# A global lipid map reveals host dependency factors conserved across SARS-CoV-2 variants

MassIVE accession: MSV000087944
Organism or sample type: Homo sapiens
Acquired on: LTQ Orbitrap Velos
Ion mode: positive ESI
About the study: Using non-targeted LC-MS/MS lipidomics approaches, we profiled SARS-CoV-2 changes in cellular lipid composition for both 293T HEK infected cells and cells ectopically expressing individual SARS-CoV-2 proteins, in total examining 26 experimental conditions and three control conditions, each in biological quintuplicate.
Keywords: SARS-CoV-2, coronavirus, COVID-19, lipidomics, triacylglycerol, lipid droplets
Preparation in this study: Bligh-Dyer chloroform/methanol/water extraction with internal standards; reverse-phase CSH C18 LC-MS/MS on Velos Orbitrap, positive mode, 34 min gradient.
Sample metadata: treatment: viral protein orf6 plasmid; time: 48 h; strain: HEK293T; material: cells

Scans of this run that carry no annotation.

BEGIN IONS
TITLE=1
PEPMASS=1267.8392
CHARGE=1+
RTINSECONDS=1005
527.3809 24
919.6993 12
932.5540 17
1026.1519 20
1041.4597 100
1097.7549 17
1123.0811 17
1152.5187 32
1208.9855 14
1211.3971 20
END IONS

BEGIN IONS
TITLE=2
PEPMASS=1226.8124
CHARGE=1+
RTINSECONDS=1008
931.6725 6
985.4255 9
1041.5305 38
1097.5488 81
1152.7144 22
1153.6771 100
END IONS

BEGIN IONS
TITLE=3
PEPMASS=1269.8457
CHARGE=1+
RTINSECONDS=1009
763.7049 37
900.7340 35
955.5324 36
985.8342 50
1041.1686 55
1041.9524 62
1042.7307 100
1043.6483 53
1098.7961 42
1155.0009 45
END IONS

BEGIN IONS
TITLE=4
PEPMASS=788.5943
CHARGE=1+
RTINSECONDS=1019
184.0741 100
260.3063 5
298.3451 8
436.9984 5
458.4353 5
499.3926 5
704.9979 7
744.3829 5
786.1422 5
END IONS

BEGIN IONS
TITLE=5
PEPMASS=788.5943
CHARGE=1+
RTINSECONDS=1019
184.1580 9
367.3143 5
589.6418 6
602.7197 5
603.7001 47
647.6871 13
706.7112 7
730.5361 100
770.7570 8
771.8261 5
END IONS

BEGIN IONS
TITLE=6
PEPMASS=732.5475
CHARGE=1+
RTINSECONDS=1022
184.0535 100
185.0779 28
186.0711 11
END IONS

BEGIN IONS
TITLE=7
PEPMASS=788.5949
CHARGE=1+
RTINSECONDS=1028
603.5143 100
647.4719 10
730.6021 23
END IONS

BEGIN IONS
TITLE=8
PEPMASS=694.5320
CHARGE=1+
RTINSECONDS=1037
184.0743 100
185.0779 27
186.0787 14
END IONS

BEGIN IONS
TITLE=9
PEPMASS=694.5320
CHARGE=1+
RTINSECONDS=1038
184.0071 100
184.9870 32
186.0682 13
END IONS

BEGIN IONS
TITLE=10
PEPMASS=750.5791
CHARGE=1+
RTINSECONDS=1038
184.0748 33
392.3909 15
496.3781 7
551.5314 8
565.5936 11
609.5749 61
691.5240 19
692.5659 100
694.1048 8
732.6674 25
END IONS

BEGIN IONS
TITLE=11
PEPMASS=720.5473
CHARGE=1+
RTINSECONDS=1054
184.0742 100
185.0778 27
186.0786 11
720.5475 12
END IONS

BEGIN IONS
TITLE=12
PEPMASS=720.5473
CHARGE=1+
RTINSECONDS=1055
184.0764 100
185.0599 26
186.0779 10
END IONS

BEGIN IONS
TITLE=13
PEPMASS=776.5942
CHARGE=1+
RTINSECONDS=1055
184.0656 16
437.2865 5
524.3192 4
576.9475 7
577.5732 100
591.4845 55
603.5837 15
635.6040 5
717.6394 13
718.5526 49
END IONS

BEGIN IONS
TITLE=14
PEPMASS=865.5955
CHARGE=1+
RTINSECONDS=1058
679.6667 21
680.7151 100
764.4923 6
780.0529 6
780.7030 15
788.6367 5
807.9247 5
847.7327 11
END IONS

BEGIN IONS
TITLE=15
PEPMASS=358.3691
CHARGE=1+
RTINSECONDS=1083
145.0229 6
200.2528 5
209.2369 11
227.2562 5
266.3324 16
285.1842 15
296.3607 7
298.3608 7
339.7309 100
341.3612 58
END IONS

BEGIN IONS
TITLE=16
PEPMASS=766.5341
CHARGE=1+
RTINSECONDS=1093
146.9825 68
184.0742 100
339.2899 4
340.2939 6
341.2968 4
561.4899 29
583.4724 54
625.5131 14
707.4651 12
766.5417 4
END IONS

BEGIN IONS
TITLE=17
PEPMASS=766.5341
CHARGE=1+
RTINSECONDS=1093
184.0280 8
583.5342 21
623.5987 7
624.5980 20
625.5524 82
707.4685 100
749.5609 4
END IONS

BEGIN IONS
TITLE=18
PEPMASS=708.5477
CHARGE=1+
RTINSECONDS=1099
184.0742 100
185.0778 27
186.0786 12
END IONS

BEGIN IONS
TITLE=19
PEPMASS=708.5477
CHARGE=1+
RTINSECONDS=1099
184.0634 100
185.0616 30
186.0689 11
END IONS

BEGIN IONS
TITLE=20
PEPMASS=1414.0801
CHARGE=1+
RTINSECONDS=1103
706.5897 57
707.6561 100
708.6484 53
720.6599 9
721.6854 16
722.6566 10
890.6093 6
891.7087 5
1355.0928 6
END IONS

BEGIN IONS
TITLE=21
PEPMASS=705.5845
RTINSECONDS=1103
184.0741 100
185.0777 26
186.0785 13
END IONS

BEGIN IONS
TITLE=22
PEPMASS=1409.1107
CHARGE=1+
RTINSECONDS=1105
703.6587 70
706.5855 97
717.7534 5
720.6826 8
889.1084 26
889.7257 100
END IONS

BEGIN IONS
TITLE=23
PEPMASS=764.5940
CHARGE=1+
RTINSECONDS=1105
184.0082 39
579.5203 7
623.4955 100
706.5088 32
746.6235 16
END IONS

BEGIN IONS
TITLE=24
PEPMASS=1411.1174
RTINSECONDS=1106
703.6351 39
704.6677 63
705.8104 35
706.6266 46
707.5579 71
708.5383 46
721.7446 9
889.4200 40
890.5637 100
891.7108 72
END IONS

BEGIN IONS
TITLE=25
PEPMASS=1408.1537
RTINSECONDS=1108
686.6661 4
703.6309 55
704.6392 100
705.6345 54
718.6239 4
886.6830 30
887.7230 66
888.6991 44
END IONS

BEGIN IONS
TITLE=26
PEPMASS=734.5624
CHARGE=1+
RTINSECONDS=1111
184.0066 100
185.0070 28
186.0090 10
END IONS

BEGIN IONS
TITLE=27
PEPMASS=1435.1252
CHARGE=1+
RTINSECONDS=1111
703.5582 63
704.5915 51
732.5754 75
733.5939 84
746.6811 9
747.6398 7
914.3926 7
915.6638 97
916.6649 100
END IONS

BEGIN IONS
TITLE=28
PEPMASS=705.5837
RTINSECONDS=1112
184.0742 100
185.0778 29
186.0787 12
END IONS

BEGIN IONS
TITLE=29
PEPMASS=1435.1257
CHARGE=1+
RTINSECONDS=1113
703.5066 60
732.5211 90
746.5093 9
914.8977 16
915.6272 100
END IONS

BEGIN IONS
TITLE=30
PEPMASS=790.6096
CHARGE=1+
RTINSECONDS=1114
184.0515 78
524.3749 9
591.6318 6
605.6621 34
610.6495 18
628.6884 5
649.5515 51
732.5638 100
END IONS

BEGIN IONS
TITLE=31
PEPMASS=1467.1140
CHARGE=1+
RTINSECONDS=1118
732.6844 52
733.6703 100
734.6469 88
735.6570 34
746.6554 7
747.6575 13
748.6371 12
749.7396 6
917.7141 7
1408.2137 5
END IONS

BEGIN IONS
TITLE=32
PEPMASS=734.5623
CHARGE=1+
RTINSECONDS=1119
184.0933 100
185.0591 29
186.0527 12
END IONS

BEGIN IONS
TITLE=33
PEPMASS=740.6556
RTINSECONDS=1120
184.0287 100
185.0215 28
186.0435 12
599.5809 12
722.7355 19
END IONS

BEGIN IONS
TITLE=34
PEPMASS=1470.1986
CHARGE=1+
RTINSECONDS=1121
732.5980 100
738.6267 72
746.6945 11
915.0981 16
915.7010 99
END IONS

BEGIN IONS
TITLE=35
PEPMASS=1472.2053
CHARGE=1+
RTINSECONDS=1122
732.6055 51
733.6068 90
734.6200 47
738.6812 40
739.7199 63
740.7402 38
747.6533 11
915.7164 61
916.7029 100
917.7040 71
END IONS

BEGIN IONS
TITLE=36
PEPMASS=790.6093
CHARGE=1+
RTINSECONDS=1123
184.0316 82
524.3322 7
603.9698 5
605.5156 15
649.5203 32
732.6266 100
END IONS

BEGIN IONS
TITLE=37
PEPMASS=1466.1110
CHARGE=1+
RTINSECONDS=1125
732.5735 61
733.5977 100
734.5765 63
746.5190 8
747.6481 15
748.6445 9
916.6345 4
917.7635 4
1407.1736 4
END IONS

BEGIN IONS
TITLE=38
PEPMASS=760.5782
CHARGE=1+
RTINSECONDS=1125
146.9827 5
184.0744 100
185.0780 22
186.0788 7
577.5663 27
701.5593 9
END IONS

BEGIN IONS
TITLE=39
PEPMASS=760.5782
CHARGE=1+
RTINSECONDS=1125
184.0360 55
185.0201 11
700.8987 10
701.6027 100
END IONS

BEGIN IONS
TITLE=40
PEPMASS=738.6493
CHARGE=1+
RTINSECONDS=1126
184.0254 100
185.0092 16
721.7241 13
END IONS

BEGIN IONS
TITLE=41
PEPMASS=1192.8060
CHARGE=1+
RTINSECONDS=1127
841.5395 21
897.6317 35
989.6264 53
1006.3360 22
1007.5349 79
1045.7117 58
1063.5647 100
1101.7017 35
1118.9667 42
1119.7745 70
END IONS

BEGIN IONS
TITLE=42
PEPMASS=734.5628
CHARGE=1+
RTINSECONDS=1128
184.0296 100
185.0702 30
186.0789 12
482.3669 4
END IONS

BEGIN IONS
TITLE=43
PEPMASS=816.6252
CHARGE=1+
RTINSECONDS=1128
99.9986 11
118.1298 7
121.1013 12
184.0742 100
225.1176 8
433.1406 8
496.8606 7
631.5652 12
767.0063 7
785.1803 6
END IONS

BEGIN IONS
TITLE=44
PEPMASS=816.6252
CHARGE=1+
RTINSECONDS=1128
630.6559 5
631.6876 17
675.5367 16
757.9399 10
758.6147 100
END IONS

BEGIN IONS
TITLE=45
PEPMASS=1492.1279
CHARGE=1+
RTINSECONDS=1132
732.6038 57
733.5925 89
734.6161 41
747.5850 10
758.6137 60
759.6162 100
760.6676 47
772.5809 8
773.6935 14
1433.2423 15
END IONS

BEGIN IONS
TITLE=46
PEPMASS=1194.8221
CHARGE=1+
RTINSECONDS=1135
563.3046 25
619.3464 32
675.3907 48
729.1919 80
731.4813 70
784.4724 56
785.3772 56
787.4303 14
841.0611 100
897.2092 48
END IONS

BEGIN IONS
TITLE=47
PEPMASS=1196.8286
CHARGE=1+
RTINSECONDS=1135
219.1753 62
563.2297 75
564.2331 100
565.2360 46
619.2931 39
620.2961 61
676.3591 68
677.3618 42
732.4218 76
733.4244 65
END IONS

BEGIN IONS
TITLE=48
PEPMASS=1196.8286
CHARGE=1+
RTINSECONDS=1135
676.4234 44
729.2925 57
730.3019 65
731.4475 53
732.4974 68
785.1407 86
786.3057 90
841.0993 100
842.3611 87
897.4944 43
END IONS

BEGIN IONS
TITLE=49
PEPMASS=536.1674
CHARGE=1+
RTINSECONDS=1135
149.0458 38
167.0564 24
221.0856 8
223.0649 10
239.0966 8
281.0526 32
299.0634 100
344.9782 22
359.0305 17
415.0390 33
END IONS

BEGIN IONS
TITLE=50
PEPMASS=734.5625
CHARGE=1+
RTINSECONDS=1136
184.0824 100
185.0794 28
186.0917 13
END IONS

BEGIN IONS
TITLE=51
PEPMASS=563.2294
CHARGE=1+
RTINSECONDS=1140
149.0223 20
159.0545 23
171.0738 17
201.0770 23
213.0688 17
231.0490 34
249.1062 42
379.1668 20
397.1729 34
457.1929 100
END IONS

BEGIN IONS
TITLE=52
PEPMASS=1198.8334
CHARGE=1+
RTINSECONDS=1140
731.4103 22
732.3589 21
733.4269 21
787.0828 40
788.3030 30
843.3411 25
844.3308 27
899.4824 26
900.5472 18
921.6299 100
END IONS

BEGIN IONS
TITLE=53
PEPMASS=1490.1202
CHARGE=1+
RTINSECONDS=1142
732.5262 100
746.5662 12
757.9679 10
758.6103 95
772.5629 15
915.5940 6
941.6121 6
1430.9862 6
END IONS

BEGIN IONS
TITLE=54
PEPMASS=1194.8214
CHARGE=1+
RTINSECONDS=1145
563.2214 24
619.2862 30
675.3893 48
729.1802 72
731.4239 73
784.1821 21
785.2310 82
841.1587 100
897.2625 39
899.5515 14
END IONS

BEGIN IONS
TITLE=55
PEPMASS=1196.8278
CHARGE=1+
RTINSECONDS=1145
676.4031 55
729.3110 64
730.2586 70
731.3754 69
732.4566 79
785.3063 69
786.2257 100
787.2861 64
841.6743 80
842.4976 74
END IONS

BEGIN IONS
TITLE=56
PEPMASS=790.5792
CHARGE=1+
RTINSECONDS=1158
184.0652 100
550.4442 14
605.6169 87
649.6100 13
END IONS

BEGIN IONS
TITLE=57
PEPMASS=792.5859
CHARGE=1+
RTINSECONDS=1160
184.0510 100
185.0478 19
550.4131 4
551.4131 11
733.5964 5
END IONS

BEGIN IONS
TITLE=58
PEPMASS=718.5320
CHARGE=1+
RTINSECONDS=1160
575.5782 10
576.7161 20
577.6063 100
END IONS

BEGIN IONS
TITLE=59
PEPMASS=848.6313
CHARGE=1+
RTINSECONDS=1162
564.3341 9
566.2944 13
605.5221 20
666.5212 5
747.5952 26
780.6592 38
788.4608 11
789.6017 21
790.6262 100
830.9455 4
END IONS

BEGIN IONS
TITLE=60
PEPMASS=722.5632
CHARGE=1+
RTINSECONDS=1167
184.0741 100
185.0777 26
186.0784 11
722.5588 5
END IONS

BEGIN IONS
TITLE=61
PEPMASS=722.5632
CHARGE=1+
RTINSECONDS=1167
183.9927 100
185.0074 30
186.0018 13
598.4973 9
END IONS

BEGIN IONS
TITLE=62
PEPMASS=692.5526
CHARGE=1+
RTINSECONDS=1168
184.0744 100
185.0779 26
186.0788 11
692.5553 8
END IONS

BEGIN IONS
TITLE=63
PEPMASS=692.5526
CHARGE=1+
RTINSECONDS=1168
184.0412 100
185.0527 27
186.0410 11
END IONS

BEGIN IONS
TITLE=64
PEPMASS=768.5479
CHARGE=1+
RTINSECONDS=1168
146.9825 100
184.0742 74
185.0781 4
563.5060 45
585.4881 66
627.5282 8
709.4811 27
END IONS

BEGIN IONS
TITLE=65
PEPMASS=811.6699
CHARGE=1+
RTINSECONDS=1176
184.0337 50
185.0968 13
186.0944 8
208.0101 10
528.2760 6
529.4470 5
605.7005 5
714.6384 17
753.6046 100
794.6054 11
END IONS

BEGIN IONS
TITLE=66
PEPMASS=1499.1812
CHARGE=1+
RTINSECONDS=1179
746.5724 100
747.6102 5
752.7239 10
753.6230 99
760.5471 14
767.6053 15
936.7250 6
1440.1089 6
END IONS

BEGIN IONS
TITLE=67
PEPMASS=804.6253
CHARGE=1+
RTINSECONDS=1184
184.0650 14
605.6390 54
619.5905 100
663.5613 40
745.7435 11
746.6985 53
761.4285 4
END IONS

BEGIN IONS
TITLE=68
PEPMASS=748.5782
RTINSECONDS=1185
184.0609 40
185.0627 9
266.2895 5
364.2759 100
385.2910 46
730.5461 16
END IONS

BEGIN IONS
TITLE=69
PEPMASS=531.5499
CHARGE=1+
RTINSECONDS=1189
105.0008 5
259.3137 13
271.3138 100
289.3245 22
END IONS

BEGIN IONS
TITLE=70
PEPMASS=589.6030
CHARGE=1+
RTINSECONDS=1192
149.1590 11
191.0885 9
233.2310 16
251.2508 46
265.3141 14
505.4571 9
514.9749 14
531.5423 100
571.5000 15
589.6066 43
END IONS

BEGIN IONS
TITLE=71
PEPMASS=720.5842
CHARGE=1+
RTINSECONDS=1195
184.0743 100
185.0779 26
186.0786 11
END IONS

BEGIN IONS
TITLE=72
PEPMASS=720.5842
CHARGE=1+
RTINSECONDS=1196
184.0419 100
185.0392 31
186.0555 11
677.4578 6
END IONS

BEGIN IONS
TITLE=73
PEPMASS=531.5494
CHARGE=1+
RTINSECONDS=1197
100.0016 6
105.0011 8
202.7876 6
259.3153 13
271.3143 100
289.3246 23
323.9712 8
498.2228 6
513.5453 5
527.4286 5
END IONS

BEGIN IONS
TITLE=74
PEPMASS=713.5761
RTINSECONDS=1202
184.0694 6
570.5465 11
571.5544 16
572.5561 100
END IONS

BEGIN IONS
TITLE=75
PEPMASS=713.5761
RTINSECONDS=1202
570.5660 10
571.5831 14
572.5510 100
END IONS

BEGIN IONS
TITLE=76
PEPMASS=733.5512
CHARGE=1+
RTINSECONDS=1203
120.9667 55
145.9984 6
164.0091 100
184.0742 20
448.2834 8
570.5500 84
592.5320 76
690.5092 18
733.5522 5
END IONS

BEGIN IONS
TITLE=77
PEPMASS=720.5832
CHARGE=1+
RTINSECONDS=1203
184.0743 100
185.0779 28
186.0787 11
END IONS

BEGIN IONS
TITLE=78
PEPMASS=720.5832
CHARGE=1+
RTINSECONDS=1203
184.0211 100
185.0332 34
186.0341 14
END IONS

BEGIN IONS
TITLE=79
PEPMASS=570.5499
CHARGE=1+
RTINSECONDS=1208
123.1390 6
135.0742 8
149.1808 5
153.0806 6
225.1965 54
254.3044 24
272.3097 100
328.3409 14
496.5790 10
553.4041 6
END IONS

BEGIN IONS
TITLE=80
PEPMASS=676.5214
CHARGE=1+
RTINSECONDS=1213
135.1176 4
266.2863 5
267.2889 10
311.2597 64
312.2631 100
313.2660 62
364.2632 8
365.2677 11
366.2695 10
535.5106 13
END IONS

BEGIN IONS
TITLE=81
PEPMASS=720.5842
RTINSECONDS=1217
184.0744 100
185.0779 26
186.0787 11
END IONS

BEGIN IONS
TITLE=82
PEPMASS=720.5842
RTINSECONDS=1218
184.0550 100
185.0388 28
186.0233 12
END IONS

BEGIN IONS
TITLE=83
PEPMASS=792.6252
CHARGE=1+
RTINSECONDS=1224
184.0633 22
605.6582 5
606.6472 5
607.6052 48
651.5857 100
733.6306 12
734.6203 58
749.6163 5
774.6641 8
END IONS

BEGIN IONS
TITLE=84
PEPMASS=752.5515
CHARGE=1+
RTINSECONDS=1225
364.3600 74
365.3516 100
366.3672 46
387.3732 26
388.3992 61
389.4003 42
390.3458 25
391.3792 47
392.3522 23
734.6285 60
END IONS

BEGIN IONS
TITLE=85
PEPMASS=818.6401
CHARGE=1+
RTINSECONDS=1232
184.0103 100
578.4155 12
633.4943 6
677.6913 13
760.5634 78
END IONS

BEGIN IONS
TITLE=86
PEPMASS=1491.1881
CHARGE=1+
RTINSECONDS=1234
731.5892 54
760.6110 79
774.6424 9
942.2749 5
943.6444 100
END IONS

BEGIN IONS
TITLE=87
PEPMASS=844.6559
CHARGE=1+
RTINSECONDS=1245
184.1349 20
659.7000 92
703.7283 6
786.6472 100
END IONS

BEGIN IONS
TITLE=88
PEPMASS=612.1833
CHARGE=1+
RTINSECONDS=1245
149.0456 17
221.0855 21
239.0962 26
285.0109 23
287.0085 18
299.0631 24
301.0607 19
355.0717 54
356.0724 40
357.0695 100
END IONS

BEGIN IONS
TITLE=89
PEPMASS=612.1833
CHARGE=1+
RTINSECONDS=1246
221.2171 6
281.0978 6
355.1012 75
356.1468 43
357.1157 100
371.2632 4
373.2034 7
579.2492 8
END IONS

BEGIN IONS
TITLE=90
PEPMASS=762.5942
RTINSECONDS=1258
184.0743 100
185.0779 22
186.0788 8
END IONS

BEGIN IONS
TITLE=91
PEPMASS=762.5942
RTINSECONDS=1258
184.0342 100
185.0318 24
186.0090 7
506.3509 9
719.5067 4
END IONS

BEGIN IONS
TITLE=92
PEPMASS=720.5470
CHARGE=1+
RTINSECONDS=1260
577.6143 11
578.7574 19
579.5991 100
END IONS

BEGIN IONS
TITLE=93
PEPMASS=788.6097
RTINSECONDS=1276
184.0742 100
185.0778 20
186.0785 6
END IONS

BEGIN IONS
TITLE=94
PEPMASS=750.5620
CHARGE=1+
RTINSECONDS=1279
184.0743 100
185.0779 25
186.0788 8
END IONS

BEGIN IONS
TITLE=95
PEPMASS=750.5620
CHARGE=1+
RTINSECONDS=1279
184.0376 100
185.0521 16
387.3481 7
392.3175 10
625.5684 10
626.5957 21
663.5033 8
705.6269 5
706.5449 22
707.6598 17
END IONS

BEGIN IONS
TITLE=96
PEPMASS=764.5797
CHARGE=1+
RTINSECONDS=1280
280.3348 4
361.3347 5
378.2788 100
387.2961 51
404.3228 15
746.6176 15
END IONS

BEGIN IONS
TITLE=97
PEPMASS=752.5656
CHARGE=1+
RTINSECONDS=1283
363.2955 37
364.2622 82
389.3338 49
390.2879 100
611.5031 37
734.5482 31
END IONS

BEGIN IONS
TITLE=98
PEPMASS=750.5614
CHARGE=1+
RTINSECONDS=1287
184.0742 100
185.0778 23
186.0786 11
END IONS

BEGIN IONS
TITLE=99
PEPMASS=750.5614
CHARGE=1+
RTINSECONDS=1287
184.0398 100
185.1050 16
364.3183 11
390.3864 11
392.3594 10
609.6568 9
626.6497 25
652.6664 11
663.4664 21
707.6132 17
END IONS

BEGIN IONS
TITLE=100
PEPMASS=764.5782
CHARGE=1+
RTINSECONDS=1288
102.1283 12
184.0744 100
185.0781 16
186.0787 9
359.2590 7
378.2778 4
387.2914 37
END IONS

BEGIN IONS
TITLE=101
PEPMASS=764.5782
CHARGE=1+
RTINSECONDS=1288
184.0497 32
185.1398 7
378.3099 100
387.3127 47
392.4466 5
404.3829 16
406.4207 43
640.6442 16
734.2358 4
746.7874 22
END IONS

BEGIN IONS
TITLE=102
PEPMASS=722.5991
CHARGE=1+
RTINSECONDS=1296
184.0742 100
185.0777 27
186.0786 11
END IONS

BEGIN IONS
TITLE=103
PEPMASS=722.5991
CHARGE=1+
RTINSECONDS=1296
184.0284 100
185.0435 26
186.0074 13
END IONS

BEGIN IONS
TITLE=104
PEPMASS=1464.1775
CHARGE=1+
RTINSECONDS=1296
720.5998 100
734.6244 11
744.5834 69
758.6183 14
903.6486 5
927.7106 8
1405.1035 5
END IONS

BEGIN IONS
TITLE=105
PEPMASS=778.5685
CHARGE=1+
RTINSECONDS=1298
385.2755 21
386.2867 44
387.2693 27
389.2882 15
390.2647 34
392.3192 79
393.2928 100
394.2739 52
637.6569 11
760.5875 33
END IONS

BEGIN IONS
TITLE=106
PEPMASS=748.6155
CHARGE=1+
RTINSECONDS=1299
184.0608 100
185.0460 22
186.0585 9
386.2654 6
607.5148 10
705.5508 69
END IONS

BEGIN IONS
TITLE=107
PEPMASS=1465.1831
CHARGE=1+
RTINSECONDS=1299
720.5754 100
721.5796 14
722.7168 6
734.6071 16
745.6831 12
746.6389 100
760.6411 14
903.5553 8
929.7102 7
1407.2538 6
END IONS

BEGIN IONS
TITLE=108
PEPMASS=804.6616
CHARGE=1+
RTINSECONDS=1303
386.3090 20
418.2787 34
419.4241 59
420.3738 24
619.5906 41
663.5099 100
745.5117 61
746.5991 17
761.6075 82
786.5674 16
END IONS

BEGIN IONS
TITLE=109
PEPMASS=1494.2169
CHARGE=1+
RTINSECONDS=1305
746.6747 67
747.6782 100
748.6771 49
760.6799 11
761.7163 19
762.7311 8
929.6931 6
930.7734 9
931.8317 7
1435.3495 6
END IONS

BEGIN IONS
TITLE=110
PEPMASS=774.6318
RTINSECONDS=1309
184.0621 100
185.0591 16
186.0402 5
731.5099 26
END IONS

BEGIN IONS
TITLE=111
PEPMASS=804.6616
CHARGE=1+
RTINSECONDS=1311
390.3071 100
415.3544 50
663.7311 7
786.6420 12
END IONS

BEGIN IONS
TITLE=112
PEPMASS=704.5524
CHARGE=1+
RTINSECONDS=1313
184.0737 15
266.2862 11
267.2890 9
313.2745 9
314.2788 12
339.2910 59
340.2939 100
341.2971 69
364.2646 9
365.2675 11
END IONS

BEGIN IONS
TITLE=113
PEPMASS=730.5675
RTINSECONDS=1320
339.3308 16
340.3407 28
341.3544 17
390.3248 64
391.3365 100
392.3222 65
712.6132 32
END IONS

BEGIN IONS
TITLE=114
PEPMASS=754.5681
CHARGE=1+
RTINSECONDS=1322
361.2493 17
362.2878 29
363.2566 19
392.2870 61
393.2855 100
394.2770 54
613.6028 9
695.5099 11
711.5900 11
736.5687 40
END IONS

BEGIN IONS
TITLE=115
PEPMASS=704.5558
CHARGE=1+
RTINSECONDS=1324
340.3378 6
364.3121 11
365.3069 14
366.2891 8
393.3632 5
563.5817 100
686.5743 7
END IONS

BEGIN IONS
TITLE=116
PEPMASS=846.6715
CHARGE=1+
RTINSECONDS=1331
183.9936 20
661.6274 100
788.5735 49
END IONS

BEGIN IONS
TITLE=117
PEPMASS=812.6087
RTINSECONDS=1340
184.0939 7
628.6835 25
629.6766 7
751.8958 27
752.7797 100
753.4431 71
END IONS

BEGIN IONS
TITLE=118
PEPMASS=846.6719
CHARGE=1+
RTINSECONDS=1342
661.6241 100
705.6194 28
788.6638 25
END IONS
